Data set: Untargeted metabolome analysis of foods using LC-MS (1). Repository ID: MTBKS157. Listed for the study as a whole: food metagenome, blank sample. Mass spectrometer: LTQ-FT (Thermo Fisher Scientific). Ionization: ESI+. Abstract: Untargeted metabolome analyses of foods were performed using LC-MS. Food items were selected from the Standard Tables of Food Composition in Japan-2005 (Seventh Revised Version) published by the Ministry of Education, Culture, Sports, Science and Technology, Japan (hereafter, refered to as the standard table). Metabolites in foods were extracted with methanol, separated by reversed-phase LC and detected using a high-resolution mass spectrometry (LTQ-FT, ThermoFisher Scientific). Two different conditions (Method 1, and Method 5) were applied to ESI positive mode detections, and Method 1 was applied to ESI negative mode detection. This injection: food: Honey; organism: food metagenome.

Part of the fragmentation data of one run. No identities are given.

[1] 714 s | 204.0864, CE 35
MZ        rel_int
95.955    10
113.930   48
126.002   34
126.973   5
137.995   24
143.974   20
144.985   3
149.947   7
155.946   18
167.931   100
186.056   42

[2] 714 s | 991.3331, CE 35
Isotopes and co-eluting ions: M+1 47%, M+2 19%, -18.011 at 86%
MZ        rel_int
445.601   36
742.831   100
747.871   67
973.204   45

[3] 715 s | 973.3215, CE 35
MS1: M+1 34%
MZ        rel_int
811.861   100

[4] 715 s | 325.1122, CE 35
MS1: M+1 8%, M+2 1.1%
MZ        rel_int
127.006   4
144.860   4
146.180   5
163.945   4
164.878   8
254.834   7
271.186   7
273.063   30
288.757   18
291.082   100
309.072   14

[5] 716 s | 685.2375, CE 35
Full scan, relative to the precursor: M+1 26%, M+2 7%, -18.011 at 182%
MZ        rel_int
245.965   29
313.110   16
324.796   29
343.123   30
404.359   46
486.594   30
516.058   18
523.355   26
579.937   21
612.561   17
639.981   15
666.260   44
667.569   100
673.511   35

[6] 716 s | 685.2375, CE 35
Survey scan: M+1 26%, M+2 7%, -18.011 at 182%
MZ        rel_int
221.113   19
309.048   64
462.382   25
488.294   71
505.026   19
506.396   22
525.163   37
584.278   25
596.547   16
641.724   19
648.745   33
650.159   42
668.415   100
677.378   30

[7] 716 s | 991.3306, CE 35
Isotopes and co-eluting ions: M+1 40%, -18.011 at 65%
MZ        rel_int
543.610   62
583.358   100
887.461   58

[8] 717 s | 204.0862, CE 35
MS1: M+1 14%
MZ        rel_int
95.936    14
113.915   50
125.957   32
137.958   24
143.934   24
145.033   5
150.056   6
156.042   24
162.103   3
168.003   100
185.982   46

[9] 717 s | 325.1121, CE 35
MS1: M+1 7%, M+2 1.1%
MZ        rel_int
145.976   4
162.883   5
164.866   5
252.961   4
255.041   4
258.824   6
260.287   9
261.102   6
271.132   6
273.038   23
288.801   16
290.132   13
291.005   100
309.223   8

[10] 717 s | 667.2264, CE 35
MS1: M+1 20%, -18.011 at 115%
MZ        rel_int
391.512   23
408.495   100
488.196   32
649.791   67

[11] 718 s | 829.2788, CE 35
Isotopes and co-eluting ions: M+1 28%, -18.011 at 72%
MZ        rel_int
440.103   100

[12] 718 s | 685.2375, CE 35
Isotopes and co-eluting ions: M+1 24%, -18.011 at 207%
MZ        rel_int
219.945   22
396.867   89
408.248   29
410.982   91
525.587   33
650.651   100
667.620   100

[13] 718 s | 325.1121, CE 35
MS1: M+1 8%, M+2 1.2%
MZ        rel_int
145.035   4
164.897   5
200.908   4
227.024   3
255.091   4
260.751   6
270.244   3
271.040   7
272.930   34
285.189   3
288.764   22
289.810   5
290.963   100
309.223   16

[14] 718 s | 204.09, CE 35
MZ        rel_int
95.918    17
113.984   52
125.940   24
126.916   3
137.912   30
143.898   25
144.918   5
149.998   8
155.994   21
167.962   100
186.002   49

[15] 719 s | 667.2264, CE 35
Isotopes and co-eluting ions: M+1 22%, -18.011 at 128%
MZ        rel_int
333.798   41
415.298   9
421.263   93
470.280   9
486.553   20
488.464   37
579.662   16
623.171   9
649.445   100
650.246   27

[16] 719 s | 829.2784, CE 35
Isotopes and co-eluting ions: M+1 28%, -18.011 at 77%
MZ        rel_int
592.564   47
632.732   100

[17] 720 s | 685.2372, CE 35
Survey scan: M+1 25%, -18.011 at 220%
MZ        rel_int
199.088   22
200.939   24
343.356   40
351.979   28
360.360   51
461.216   25
467.393   56
469.128   26
525.187   76
601.446   58
609.909   89
612.282   100
650.167   38
668.313   74

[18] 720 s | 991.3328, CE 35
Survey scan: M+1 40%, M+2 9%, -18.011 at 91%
MZ        rel_int
443.642   39
743.209   100

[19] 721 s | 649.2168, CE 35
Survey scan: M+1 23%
MZ        rel_int
223.208   3
271.003   7
288.827   18
324.862   100
420.131   4
486.728   29
631.334   4

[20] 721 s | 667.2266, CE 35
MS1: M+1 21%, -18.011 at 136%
MZ        rel_int
288.730   8
296.357   6
306.336   3
325.164   16
486.028   10
487.301   10
504.384   7
595.603   7
648.830   100
649.439   9

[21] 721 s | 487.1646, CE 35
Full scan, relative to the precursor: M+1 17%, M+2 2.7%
MZ        rel_int
258.909   4
270.975   5
288.944   18
324.961   100
451.040   5

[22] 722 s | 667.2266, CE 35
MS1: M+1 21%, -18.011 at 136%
MZ        rel_int
324.956   42
446.356   51
468.522   16
494.122   16
632.642   12
649.603   100

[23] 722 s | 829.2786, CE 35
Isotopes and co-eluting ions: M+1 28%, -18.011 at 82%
MZ        rel_int
465.357   49
722.491   100
810.559   43

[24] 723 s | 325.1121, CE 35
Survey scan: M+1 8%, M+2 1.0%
MZ        rel_int
144.914   7
162.899   14
246.955   3
252.999   9
258.845   14
270.998   23
288.810   100
307.051   8

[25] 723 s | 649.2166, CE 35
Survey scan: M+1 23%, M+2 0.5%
MZ        rel_int
253.255   5
270.922   5
287.801   3
288.860   14
324.932   100
481.405   3
486.807   32

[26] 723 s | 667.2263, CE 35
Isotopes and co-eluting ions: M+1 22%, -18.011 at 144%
MZ        rel_int
296.764   31
324.987   81
341.392   15
486.673   93
487.482   58
505.161   15
607.873   33
631.377   18
638.479   18
648.770   100
649.390   52

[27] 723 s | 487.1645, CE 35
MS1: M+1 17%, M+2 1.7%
MZ        rel_int
271.092   5
288.757   13
325.009   100
451.020   3
468.950   3

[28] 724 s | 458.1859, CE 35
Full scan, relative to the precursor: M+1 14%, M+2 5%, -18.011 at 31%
MZ        rel_int
277.880   16
295.995   35
308.378   5
310.220   4
422.238   28
439.417   34
440.230   100

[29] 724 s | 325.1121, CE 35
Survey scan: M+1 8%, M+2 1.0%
MZ        rel_int
126.954   3
144.934   7
162.904   14
247.019   3
252.905   9
258.771   13
270.995   23
288.801   100
307.003   9

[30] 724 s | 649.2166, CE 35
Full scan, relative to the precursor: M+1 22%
MZ        rel_int
207.101   3
223.083   3
224.910   4
253.057   4
258.798   3
288.789   31
324.389   12
325.068   100
450.986   4
469.226   11
486.789   50
630.963   6
